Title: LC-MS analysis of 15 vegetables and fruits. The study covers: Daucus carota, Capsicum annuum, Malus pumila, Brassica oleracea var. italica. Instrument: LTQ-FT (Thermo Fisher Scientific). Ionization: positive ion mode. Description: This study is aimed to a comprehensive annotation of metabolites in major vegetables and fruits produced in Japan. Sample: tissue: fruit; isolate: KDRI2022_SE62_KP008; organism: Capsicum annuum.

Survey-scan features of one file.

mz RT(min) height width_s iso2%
1367.617 49.20 2.3e5 17 -
565.264 49.20 1.8e5 22 -
565.119 49.20 1.7e5 13 -
727.318 49.20 1.5e5 13 -
547.254 49.20 1.0e5 13 -
1071.046 49.20 9.9e4 21 -
785.319 49.20 9.0e4 13 -
735.218 49.20 7.9e4 35 -
623.319 49.20 7.6e4 13 -
1127.636 49.20 6.6e4 16 -
1196.610 49.24 2.0e5 13 -
962.244 49.24 7.6e4 29 -
709.302 49.24 3.9e4 11 -
1180.615 49.31 8.4e4 16 -
748.639 49.31 8.1e4 16 -
702.261 49.31 8.0e4 29 -
661.344 49.31 7.0e4 23 -
319.227 49.31 6.8e4 23 -
786.426 49.38 2.2e5 37 -
829.281 49.38 1.9e5 16 -
301.216 49.38 1.4e5 23 -
649.218 49.38 1.3e5 16 -
487.165 49.38 9.3e4 22 -
811.272 49.38 9.1e4 16 -
467.301 49.38 7.8e4 23 -
651.231 49.38 5.9e4 39 -
936.444 49.38 5.1e4 12 -
676.606 49.38 2.5e4 24 -
957.490 49.46 2.1e5 11 -
915.283 49.46 7.7e4 52 -
505.176 49.46 5.0e4 24 -
743.421 49.51 1.6e5 48 -
595.348 49.51 1.4e5 19 -
805.385 49.51 1.2e5 24 -
757.399 49.51 1.1e5 19 -
1197.613 49.51 1.0e5 33 -
614.266 49.51 9.1e4 24 -
641.318 49.51 7.0e4 14 -
643.334 49.51 6.4e4 19 -
611.342 49.51 4.4e4 71 -
868.366 49.51 4.1e4 14 -
840.423 49.57 1.8e5 19 -
1064.565 49.57 9.8e4 33 -
1050.677 49.57 9.3e4 15 -
733.366 49.57 6.8e4 20 -
1059.493 49.57 4.8e4 15 -
703.222 49.57 4.0e4 19 -
909.398 49.62 4.5e4 33 -
872.428 49.71 2.5e5 35 -
811.434 49.71 1.3e5 23 -
617.224 49.71 3.4e4 19 -
855.364 49.79 1.0e5 34 -
424.205 49.79 6.5e4 11 -
974.491 49.79 5.9e4 11 -
395.136 49.84 1.5e5 18 -
1134.555 49.84 9.9e4 18 -
430.174 49.84 7.6e4 14 -
273.076 49.84 7.1e4 14 -
1071.048 49.84 6.1e4 14 -
1099.521 49.84 3.9e4 12 -
1171.537 49.84 3.2e4 41 -
793.415 49.84 2.3e4 23 -
1045.345 49.89 9.1e4 9 -
1042.498 49.89 5.5e4 24 -
1495.636 49.89 4.4e4 15 -
937.463 49.89 3.8e4 21 -
1334.608 49.89 2.8e4 21 -
1009.476 49.89 2.2e4 24 -
613.357 49.95 1.7e5 18 -
837.901 49.95 1.1e5 24 -
1021.414 49.95 1.1e5 15 -
865.285 49.95 5.7e4 28 -
526.337 49.95 5.7e4 18 -
451.304 49.95 3.9e4 21 -
773.404 49.95 3.0e4 28 -
198.185 49.95 2.8e4 48 -
1021.665 50.00 2.1e5 15 -
1062.550 50.00 1.3e5 24 -
857.240 50.00 1.1e5 15 -
837.649 50.00 9.8e4 24 -
739.389 50.00 9.2e4 15 -
782.382 50.00 8.5e4 15 -
434.715 50.00 5.2e4 24 -
699.355 50.00 4.7e4 15 -
324.207 50.00 4.4e4 103 -
541.302 50.00 4.2e4 12 -
497.114 50.00 4.1e4 18 -
1068.517 50.00 3.3e4 23 -
765.353 50.05 2.0e5 15 -
1451.587 50.05 1.5e5 15 -
868.427 50.05 1.4e5 21 -
775.413 50.05 1.4e5 21 -
1245.579 50.05 1.4e5 11 -
1280.620 50.05 1.2e5 11 -
857.249 50.05 9.8e4 15 -
757.403 50.05 9.5e4 40 -
861.416 50.05 8.1e4 18 -
795.276 50.05 7.2e4 15 -
693.312 50.05 5.7e4 45 -
667.225 50.05 4.1e4 34 -
